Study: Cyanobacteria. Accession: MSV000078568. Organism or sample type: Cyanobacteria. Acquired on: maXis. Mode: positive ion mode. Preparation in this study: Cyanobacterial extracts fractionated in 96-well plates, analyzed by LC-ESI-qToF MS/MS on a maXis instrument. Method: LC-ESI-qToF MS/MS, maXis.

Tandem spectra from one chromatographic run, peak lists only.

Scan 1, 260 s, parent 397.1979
INTENSE [>50%]: 397.1956 | MODERATE [10-50%]: 109.0992, 183.1166, 196.0875, 197.1159, 211.1069, 229.1194, 240.1208, 274.2127, 336.1966, 337.1756, 338.1880, 381.2369, 395.2653 | FAINT [<10%]: 105.0682, 145.1030, 146.0708, 153.0636, 173.0925, 224.1302, 225.1235, 227.1455, 254.9020, 267.1333, 312.1649, 318.1824, 387.9422, 392.8698

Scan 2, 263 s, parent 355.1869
INTENSE [>50%]: 353.2267, 355.1870 | MODERATE [10-50%]: 277.1507, 279.1978, 353.2654 | FAINT [<10%]: 109.0995, 111.0764, 171.1165, 187.1409, 204.0842, 220.9321, 222.8924, 267.1244, 267.1692, 290.1392, 295.1649, 297.1400, 297.8586, 307.0799, 307.2054, 312.1228, 312.9920, 317.1218, 322.6859, 323.2475, 327.1165, 327.1598, 331.8747

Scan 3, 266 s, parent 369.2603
INTENSE [>50%]: 369.2590 | MODERATE [10-50%]: 283.2071, 295.1881, 367.1989, 367.2347 | FAINT [<10%]: 71.9300, 112.0855, 160.1241, 165.0884, 183.1010, 197.0766, 199.1609, 203.1433, 232.1444, 268.8895, 269.1212, 275.1494, 277.1958, 279.2352, 284.1961, 295.7016, 296.1934, 301.1796, 307.9417, 330.1507, 351.2550, 352.2580, 366.8328

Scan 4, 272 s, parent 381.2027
INTENSE [>50%]: 381.2021 | MODERATE [10-50%]: 119.0841, 366.1741 | FAINT [<10%]: 125.0608, 147.9363, 157.0988, 175.0103, 181.1130, 192.9660, 206.1367, 226.0953, 237.9884, 248.0939, 249.1359, 255.1469, 264.9034, 293.0724, 293.8669, 307.2195, 310.1429, 332.9857, 351.1561, 352.1765, 353.8631, 358.8263, 360.1623, 360.2416, 364.1887

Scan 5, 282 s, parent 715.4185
INTENSE [>50%]: 715.4174 | MODERATE [10-50%]: 273.1468, 274.1523, 288.2337, 355.1831, 366.1588, 373.2194, 382.2114, 383.2178, 569.2925, 610.7625, 626.2307, 712.3727, 713.4030 | FAINT [<10%]: 168.0684, 215.1430, 257.1825, 285.2308, 294.1570, 339.1992, 401.2502, 405.2430, 437.1809, 562.2670, 582.9171, 602.5414, 630.7248, 643.7897

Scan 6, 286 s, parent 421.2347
INTENSE [>50%]: 421.2340 | FAINT [<10%]: 137.0939, 140.0294, 158.0182, 180.0832, 225.1326, 249.1327, 254.1084, 288.9081, 307.9036, 308.8764, 313.2034, 319.0885, 321.2003, 329.1609, 349.3435, 354.2001, 357.1919, 363.1524, 369.1393, 373.2539, 374.2082, 376.0547, 380.2270, 383.2935, 384.8516, 418.2349, 419.2193

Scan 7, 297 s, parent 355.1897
INTENSE [>50%]: 355.1906 | MODERATE [10-50%]: 325.1775 | FAINT [<10%]: 110.1012, 118.8977, 119.0844, 121.0647, 129.0701, 135.0787, 147.0084, 160.1307, 198.0871, 219.2086, 225.0882, 236.0705, 261.1795, 267.1209, 275.2393, 277.1854, 279.1947, 280.9014, 320.9084, 323.1049, 323.3340, 324.9285, 326.1801, 327.1797, 332.8804, 353.2012

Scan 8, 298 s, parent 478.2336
INTENSE [>50%]: 478.2341 | MODERATE [10-50%]: 446.2122, 447.9587 | FAINT [<10%]: 145.0672, 151.1075, 153.0958, 219.0939, 225.0492, 239.0367, 260.1019, 263.1345, 274.0549, 277.1311, 280.0046, 283.1641, 284.1027, 293.1136, 311.1604, 342.8455, 368.8300, 370.1767, 392.8782, 404.0101, 420.1832, 435.8422, 447.2513, 460.2243, 462.2162

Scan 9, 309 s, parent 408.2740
INTENSE [>50%]: 408.2729 | MODERATE [10-50%]: 362.9630, 388.8919 | FAINT [<10%]: 136.0728, 138.0925, 167.0302, 175.8932, 178.1149, 182.0814, 195.1009, 245.8639, 247.1451, 255.1693, 266.1034, 267.0556, 281.1314, 299.1484, 300.8894, 307.2226, 316.8741, 321.1720, 329.2297, 344.1808, 363.1770, 365.1542, 365.9724, 370.8816, 390.7192

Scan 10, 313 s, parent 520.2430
INTENSE [>50%]: 520.2407 | FAINT [<10%]: 235.1263, 297.6838, 300.1890, 313.9787, 316.0704, 325.1293, 377.1327, 395.6645, 413.2882, 417.4623, 419.2250, 441.2984, 449.1855, 460.4934, 461.1642, 463.2396, 463.3467, 464.0024, 464.8731, 468.8080, 474.8737, 480.4736, 484.2602, 497.1360, 498.4861, 498.9928, 518.2321

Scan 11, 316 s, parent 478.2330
INTENSE [>50%]: 478.2324 | FAINT [<10%]: 128.9526, 162.0621, 167.0844, 203.9026, 208.0445, 227.1443, 228.9477, 234.9922, 279.1927, 281.0349, 316.1307, 321.0617, 333.3672, 334.8989, 337.3949, 351.1991, 360.2496, 383.2024, 385.8329, 400.8641, 403.2622, 406.1897, 407.2253, 443.2534, 448.4268, 468.8341, 476.2542

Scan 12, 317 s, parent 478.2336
INTENSE [>50%]: 478.2328 | FAINT [<10%]: 123.1186, 204.0673, 217.0860, 251.1317, 259.1078, 262.0604, 265.0655, 316.2260, 331.8423, 342.3555, 359.2376, 373.1119, 380.7552, 388.8959, 400.0831, 408.1894, 414.2516, 421.1061, 426.8308, 430.2259, 431.7092, 432.2411, 442.2625, 452.2404, 456.4957, 476.2099, 476.6631

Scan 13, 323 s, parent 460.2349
INTENSE [>50%]: 460.2343 | MODERATE [10-50%]: 173.1349, 183.0654, 201.0502, 231.1388, 237.9237, 270.1378, 331.1506, 361.9129, 367.6645, 368.1455, 381.1975, 382.2033, 395.2707, 414.2282, 415.2357, 424.2149, 426.2262, 432.2420, 457.2565, 458.2635 | FAINT [<10%]: 170.0528, 280.1807, 365.1537, 368.0271, 368.8523, 416.2425, 433.2673

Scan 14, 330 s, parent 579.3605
INTENSE [>50%]: 301.1729 | MODERATE [10-50%]: 132.0903, 279.1912, 280.1993, 302.1774, 320.2287, 321.1223, 321.1827, 325.1520, 579.3602 | FAINT [<10%]: 107.0874, 181.1612, 186.0534, 201.0701, 257.0867, 279.2255, 291.1470, 293.2223, 295.1567, 301.2348, 323.0579, 323.6914, 360.0753, 360.6949, 384.2076, 534.3292, 535.2635, 549.2837

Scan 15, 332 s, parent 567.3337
INTENSE [>50%]: 279.1036, 535.3081, 567.3325 | MODERATE [10-50%]: 233.0969, 297.1137, 298.1169, 311.1307, 329.1414, 536.3120 | FAINT [<10%]: 165.0386, 167.0147, 178.9774, 180.0512, 191.0548, 193.0675, 203.0535, 205.0702, 213.0201, 229.0672, 241.0502, 277.0832, 310.1255, 315.1212, 331.1460, 342.1477, 502.2801, 534.2982, 537.3049

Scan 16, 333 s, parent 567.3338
INTENSE [>50%]: 567.3331 | MODERATE [10-50%]: 233.0981, 279.1025, 280.1054, 297.1130, 298.1161, 311.1297, 329.1374, 535.3070, 536.3103 | FAINT [<10%]: 146.9902, 165.0330, 168.9986, 169.9962, 181.0478, 195.0121, 199.0319, 205.0630, 207.0818, 231.0801, 278.1004, 296.1249, 310.1232, 312.1327, 330.1466, 342.1449, 533.3112, 565.3355

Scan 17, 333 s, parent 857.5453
INTENSE [>50%]: 301.1745 | MODERATE [10-50%]: 302.1764, 857.5460 | FAINT [<10%]: 198.9562, 217.1211, 223.0530, 301.0170, 303.1749, 317.1397, 320.1419, 344.1021, 428.2794, 480.7032, 521.2703, 531.2375, 543.3433, 573.3479, 579.3569, 580.3595, 581.3395, 600.2987, 606.9908, 663.3539, 843.3171, 845.5292, 851.5621, 854.5362, 855.4415

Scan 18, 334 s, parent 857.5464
INTENSE [>50%]: 301.1732 | MODERATE [10-50%]: 302.1773, 857.5439 | FAINT [<10%]: 248.1592, 275.0567, 295.1676, 297.8546, 302.2815, 303.1762, 327.1735, 358.1208, 399.2742, 477.2868, 551.3884, 552.3544, 573.3367, 574.3571, 575.3487, 577.7901, 579.2885, 579.3556, 580.3557, 599.3067, 600.3582, 672.3638, 851.5309, 853.5898, 855.4980

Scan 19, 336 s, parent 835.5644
INTENSE [>50%]: 301.1742, 579.3592 | MODERATE [10-50%]: 302.1773, 580.3616 | FAINT [<10%]: 303.1789, 574.3340, 575.3420, 581.3640, 583.3693

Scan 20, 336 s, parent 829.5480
INTENSE [>50%]: 573.3408 | MODERATE [10-50%]: 301.1736, 574.3433, 579.3563 | FAINT [<10%]: 229.2270, 245.0805, 293.0820, 296.1567, 310.1808, 331.1493, 375.6681, 398.2581, 418.4417, 528.2678, 546.9528, 551.3604, 553.2361, 566.2750, 574.2088, 574.9850, 575.3469, 576.3497, 577.3353, 591.3572, 614.3820, 678.4261, 698.2322, 827.4291

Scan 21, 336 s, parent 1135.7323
INTENSE [>50%]: 301.1754, 579.3597, 580.3616 | MODERATE [10-50%]: 573.3376, 625.1539, 852.5328, 853.5444, 857.5469, 858.5429, 859.5499, 860.5456, 1130.7277, 1131.7247, 1132.7341, 1135.7231 | FAINT [<10%]: 163.0766, 258.1244, 285.1361, 295.1813, 302.1788, 303.1715, 405.2541, 574.3513, 581.3610, 729.3487, 772.8237, 840.4911, 858.6549

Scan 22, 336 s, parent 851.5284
INTENSE [>50%]: 301.1725, 573.3403, 851.5237 | MODERATE [10-50%]: 398.2627, 478.2308, 479.2375, 574.3447, 575.3464, 579.3539, 595.3268, 597.2996 | FAINT [<10%]: 216.9534, 301.1296, 302.1747, 304.1808, 317.1487, 319.1429, 319.1768, 341.1110, 383.8324, 526.1975, 538.2229, 574.4079, 575.4340, 580.3957, 600.2935, 845.5104, 849.5059

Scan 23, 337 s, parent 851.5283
INTENSE [>50%]: 301.1735, 573.3403, 851.5230 | MODERATE [10-50%]: 299.1342, 302.1801, 317.1475, 478.2283, 480.2253, 574.3457, 579.3480, 595.3382 | FAINT [<10%]: 191.0656, 279.1888, 295.1546, 311.0967, 319.1380, 337.1784, 393.2524, 421.1849, 478.0879, 479.2530, 551.3751, 555.7067, 574.2321, 596.2306, 598.3195, 598.3807, 849.5198

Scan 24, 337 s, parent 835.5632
INTENSE [>50%]: 301.1738 | MODERATE [10-50%]: 302.1784, 579.3602, 580.3622 | FAINT [<10%]: 280.2007, 293.1608, 297.1238, 301.6766, 303.1751, 317.1075, 327.1812, 411.1982, 437.2762, 439.2429, 442.2640, 443.2021, 468.0161, 547.2747, 574.3577, 575.3406, 576.3531, 577.3368, 577.4034, 578.3029, 579.1488, 581.3616, 596.7896, 711.2733

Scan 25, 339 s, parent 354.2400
INTENSE [>50%]: 279.1913 | MODERATE [10-50%]: 151.0251, 280.1067, 311.1319, 329.1391 | FAINT [<10%]: 114.9843, 116.9583, 131.0762, 134.9925, 180.9866, 196.0521, 208.0148, 209.0208, 225.1797, 226.0227, 227.0442, 234.0827, 241.0834, 243.2981, 244.8808, 269.1501, 277.0836, 279.8070, 280.1942, 295.1602, 297.1046, 331.1670, 352.1567

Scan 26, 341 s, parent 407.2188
INTENSE [>50%]: 407.2173 | MODERATE [10-50%]: 279.1966, 351.6879, 404.2444, 405.2504 | FAINT [<10%]: 137.0987, 149.0206, 155.0229, 188.1172, 239.0953, 241.0258, 253.1166, 265.2018, 277.0816, 280.2000, 295.0524, 313.1766, 329.2444, 334.1853, 344.1700, 349.2361, 360.8845, 362.0273, 379.1687, 386.1904, 389.1906, 390.2083, 405.3271

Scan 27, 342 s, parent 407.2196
INTENSE [>50%]: 407.2168 | MODERATE [10-50%]: 283.1540, 295.1496, 313.1713, 347.2018, 364.1546, 376.1167, 405.2540 | FAINT [<10%]: 123.0215, 175.0285, 200.9461, 221.1310, 231.1361, 235.1384, 247.0856, 249.1517, 258.1091, 277.2238, 288.1460, 288.2001, 291.1540, 307.0487, 321.2112, 333.1924, 336.2695, 351.6913, 368.2300, 381.6995

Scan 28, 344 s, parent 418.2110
INTENSE [>50%]: 418.2092 | MODERATE [10-50%]: 129.0701, 131.1656, 160.0816, 374.1722, 385.2855, 397.3092 | FAINT [<10%]: 147.0734, 149.0266, 200.0049, 232.1722, 244.0696, 318.6765, 319.1285, 322.2466, 323.1226, 327.1925, 332.0564, 333.1344, 342.7092, 355.2050, 359.0302, 372.1822, 373.1786, 398.2888, 408.2016, 415.3058, 416.2618

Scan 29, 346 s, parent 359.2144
INTENSE [>50%]: 279.1913 | MODERATE [10-50%]: 189.0350, 280.1956, 301.1754 | FAINT [<10%]: 162.0059, 179.0295, 179.1387, 187.1679, 189.0542, 206.1277, 212.0506, 219.8685, 222.1662, 225.0457, 225.0845, 229.0825, 245.0557, 246.1318, 257.0832, 279.2518, 280.2271, 281.1375, 283.1568, 287.1294, 296.1785, 299.1512, 304.1740, 329.1375

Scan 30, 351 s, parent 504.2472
INTENSE [>50%]: 504.2477 | FAINT [<10%]: 108.0494, 123.0479, 142.0979, 230.0570, 246.9417, 253.1195, 261.0303, 279.1924, 301.1703, 312.1547, 325.2008, 335.1644, 341.0125, 367.6572, 371.1613, 424.2646, 428.9593, 437.1527, 437.2809, 465.7186, 472.2660, 485.3180

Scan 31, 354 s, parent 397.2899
INTENSE [>50%]: 397.2915 | MODERATE [10-50%]: 271.1820, 283.1846, 301.1677, 317.2067, 379.1563, 379.2824 | FAINT [<10%]: 151.8077, 169.9985, 195.9270, 239.1592, 253.1727, 254.1767, 278.1120, 295.1867, 296.1892, 299.1482, 300.9128, 306.2638, 319.2172, 343.7076, 361.1443, 365.1406, 365.2602, 380.3156, 390.2503, 394.7059, 395.1739

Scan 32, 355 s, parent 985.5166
INTENSE [>50%]: 504.2463 | MODERATE [10-50%]: 505.2503, 506.2469, 507.2462 | FAINT [<10%]: 301.1728, 302.1709, 303.1777, 311.1526, 327.1700, 352.8934, 471.9277, 489.7160, 504.3343, 506.3275, 508.2372, 522.2376, 573.3353, 573.5450, 574.1314, 587.2007, 705.0175, 706.1806, 728.2582, 852.0889, 859.4952, 926.1938, 961.7333, 964.6365

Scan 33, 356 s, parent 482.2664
INTENSE [>50%]: 450.2393 | MODERATE [10-50%]: 145.0623, 181.0415, 183.0378, 190.0841, 209.0334, 211.0335, 226.0611, 227.0479, 355.2160, 396.2484, 404.2379, 451.2420, 452.2345, 453.2411, 480.2703, 482.2672 | FAINT [<10%]: 99.0825, 106.0703, 155.0301, 163.0744, 199.9991, 230.0419, 246.0683, 295.1580, 402.7187, 414.2645, 432.2271

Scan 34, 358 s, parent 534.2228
INTENSE [>50%]: 279.1920 | MODERATE [10-50%]: 280.1971 | FAINT [<10%]: 169.1176, 191.0767, 261.1556, 267.1790, 275.1628, 280.1009, 280.1542, 281.1945, 290.1697, 295.0861, 296.1641, 298.0475, 301.1619, 316.1195, 326.8646, 336.8607, 356.1017, 356.1693, 369.2272, 369.9197, 373.1884, 405.2308, 422.0820, 465.2975, 503.3454, 511.1362

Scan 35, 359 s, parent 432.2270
INTENSE [>50%]: 432.2279 | MODERATE [10-50%]: 313.1719 | FAINT [<10%]: 108.0454, 180.1071, 226.9492, 256.8860, 261.1141, 281.1421, 293.0965, 301.1795, 301.2141, 301.8016, 311.1394, 311.9123, 371.1500, 430.2136

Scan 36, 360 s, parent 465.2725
INTENSE [>50%]: 465.2724 | FAINT [<10%]: 168.2181, 281.1526, 297.1242, 297.1516, 300.0751, 315.1757, 316.8563, 317.2107, 327.1132, 327.9092, 351.1353, 352.1468, 366.2504, 378.2736, 393.0852, 411.2109, 426.1279, 432.2469, 435.8670, 457.0784, 458.0875, 462.2332, 463.2094, 463.2650, 463.2950

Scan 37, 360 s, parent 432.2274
INTENSE [>50%]: 432.2266 | FAINT [<10%]: 76.8721, 132.0332, 157.0939, 159.0759, 179.0778, 201.0815, 209.9693, 214.9238, 226.9521, 242.8862, 269.1478, 278.2089, 291.8914, 306.1809, 307.2091, 312.8338, 319.2451, 324.1107, 347.0596, 354.1853, 354.2419, 356.0720, 364.1470, 371.1652, 375.1137, 396.9005, 415.7559

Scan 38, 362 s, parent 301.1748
INTENSE [>50%]: 301.1743 | MODERATE [10-50%]: 295.1478 | FAINT [<10%]: 141.0653, 146.1046, 160.0664, 179.0857, 194.9035, 195.1398, 207.1781, 281.1212, 285.1737, 288.2608

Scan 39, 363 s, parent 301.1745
INTENSE [>50%]: 301.1743 | MODERATE [10-50%]: 119.0876 | FAINT [<10%]: 55.9744, 60.0718, 117.0686, 121.0996, 124.0014, 134.0511, 190.1646, 215.1811, 223.1333, 241.1245, 243.1283, 244.1411, 258.2734, 259.8773, 260.1340, 261.1076, 267.2475, 274.9453, 276.8793, 280.8678, 285.0696, 299.1794

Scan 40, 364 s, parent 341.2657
INTENSE [>50%]: 341.2648 | MODERATE [10-50%]: 149.1322, 235.1401, 280.1944, 281.1432, 292.1635, 295.1584, 295.7021, 297.0076, 313.1675, 314.1711, 339.1590, 339.2104 | FAINT [<10%]: 115.0381, 129.0248, 161.0905, 217.1212, 223.0887, 244.2872, 262.1378, 264.1298, 265.1465, 271.1172, 299.1410, 300.1643, 301.1772, 303.2347, 321.1863

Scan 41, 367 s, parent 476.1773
INTENSE [>50%]: 476.1786 | FAINT [<10%]: 165.0120, 180.0914, 201.0111, 205.0980, 277.1908, 279.1858, 281.1315, 308.1869, 309.1730, 320.0994, 329.1613, 341.1341, 346.1556, 356.6996, 360.8844, 361.1227, 363.1528, 369.1321, 372.0364, 386.2668, 397.2498, 422.1767, 428.9102, 431.0687, 440.1536, 454.7201, 474.2104

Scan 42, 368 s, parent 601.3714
INTENSE [>50%]: 601.3707 | MODERATE [10-50%]: 181.0596, 361.2365 | FAINT [<10%]: 109.0241, 179.1125, 193.1198, 203.1805, 213.0842, 219.1673, 226.9583, 264.1332, 265.1322, 279.1909, 301.1635, 302.1856, 332.8984, 349.1505, 362.2469, 363.2552, 368.2378, 408.8252, 439.8655, 492.0502, 529.1069, 542.3228, 565.2164, 584.3611, 584.4035

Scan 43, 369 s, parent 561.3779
INTENSE [>50%]: 163.1118, 223.1323, 305.1730 | MODERATE [10-50%]: 221.1181, 224.1355, 231.0993, 263.1596, 301.1730, 302.1724, 306.1773, 561.3754 | FAINT [<10%]: 95.0471, 99.1043, 167.0688, 179.1056, 203.1055, 205.1216, 206.1286, 207.1715, 209.1229, 233.1890, 249.1107, 264.1686, 273.9756, 287.1632, 317.1892, 493.1107, 529.3466

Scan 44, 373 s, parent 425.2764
INTENSE [>50%]: 425.2753 | FAINT [<10%]: 226.9516, 239.0084, 240.9200, 278.0988, 280.1538, 285.0522, 288.9182, 295.1609, 300.1055, 307.2224, 309.1617, 312.0837, 329.1387, 329.2687, 336.9114, 339.1839, 344.1505, 348.9227, 367.2177, 378.8576, 383.2011, 384.1524, 385.0072, 391.1945, 409.1542, 423.1888, 423.2627

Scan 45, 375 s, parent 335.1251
INTENSE [>50%]: 335.1253 | MODERATE [10-50%]: 302.2498 | FAINT [<10%]: 147.0154, 151.0963, 171.0801, 175.0758, 204.1071, 217.0888, 220.9327, 237.1447, 250.8636, 255.1025, 256.2945, 257.0868, 258.2837, 279.1896, 294.1570, 301.1730, 303.2554, 304.1667, 313.6862, 319.3162, 326.1850, 331.1790, 333.1306, 333.1973, 333.2317, 333.2832

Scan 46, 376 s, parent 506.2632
INTENSE [>50%]: 506.2635 | MODERATE [10-50%]: 504.2495 | FAINT [<10%]: 162.0977, 183.0982, 220.9301, 226.1107, 232.0905, 302.1824, 305.1130, 313.1462, 331.1868, 346.1707, 375.1913, 387.0421, 405.1916, 429.1042, 437.1422, 441.2988, 442.1062, 447.4960, 452.2664, 453.0879, 469.2697, 487.2456, 490.9077, 498.2466, 503.8120, 504.3315

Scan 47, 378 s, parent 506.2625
INTENSE [>50%]: 506.2636 | MODERATE [10-50%]: 504.2484 | FAINT [<10%]: 107.0876, 109.1073, 139.0751, 227.9520, 251.1351, 275.2129, 284.1130, 294.1404, 301.1743, 317.8814, 321.1295, 323.1049, 325.1546, 335.1284, 369.1616, 402.2601, 410.0619, 420.8611, 430.7177, 431.1268, 450.4860, 473.8813, 477.2625, 478.2831, 485.3055, 503.3317

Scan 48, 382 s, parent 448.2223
INTENSE [>50%]: 448.2229 | FAINT [<10%]: 128.9478, 130.0395, 185.1205, 189.1665, 225.0787, 226.9549, 311.1249, 315.1909, 317.2351, 390.2704, 391.1674, 397.2689, 401.1570, 445.3249

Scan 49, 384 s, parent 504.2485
INTENSE [>50%]: 504.2477 | MODERATE [10-50%]: 470.1538 | FAINT [<10%]: 91.0519, 226.0442, 237.0617, 246.9617, 247.9606, 260.0245, 279.1895, 301.1716, 319.0740, 365.1956, 381.1781, 400.1501, 407.6823, 423.2603, 435.1686, 435.2731, 438.1590, 445.1316, 445.2228, 449.5096, 460.1894, 468.1868, 468.7986, 471.1535, 471.4051, 502.2139

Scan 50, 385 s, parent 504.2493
INTENSE [>50%]: 504.2485 | FAINT [<10%]: 121.0579, 185.0415, 200.1229, 203.1101, 209.0473, 222.1264, 246.9704, 252.2588, 289.1704, 293.1712, 294.3686, 301.1675, 325.3945, 337.1547, 384.2739, 398.2853, 408.2483, 412.8144, 423.7971, 437.1569, 438.1582, 444.2264, 445.2301, 447.2248, 470.1505, 485.3618, 502.1746

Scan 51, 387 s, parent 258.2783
INTENSE [>50%]: 258.2782 | MODERATE [10-50%]: 105.0682, 109.0991, 123.1188, 133.1001, 147.1214, 151.1094, 165.1619, 207.1735, 234.0650, 256.2670, 256.2992 | FAINT [<10%]: 107.0834, 108.0865, 121.1005, 135.0483, 139.1123, 143.1126, 149.1337, 161.1339, 163.1492, 165.0091, 174.0159, 195.1145, 208.1776, 216.9219, 235.9812, 236.1157
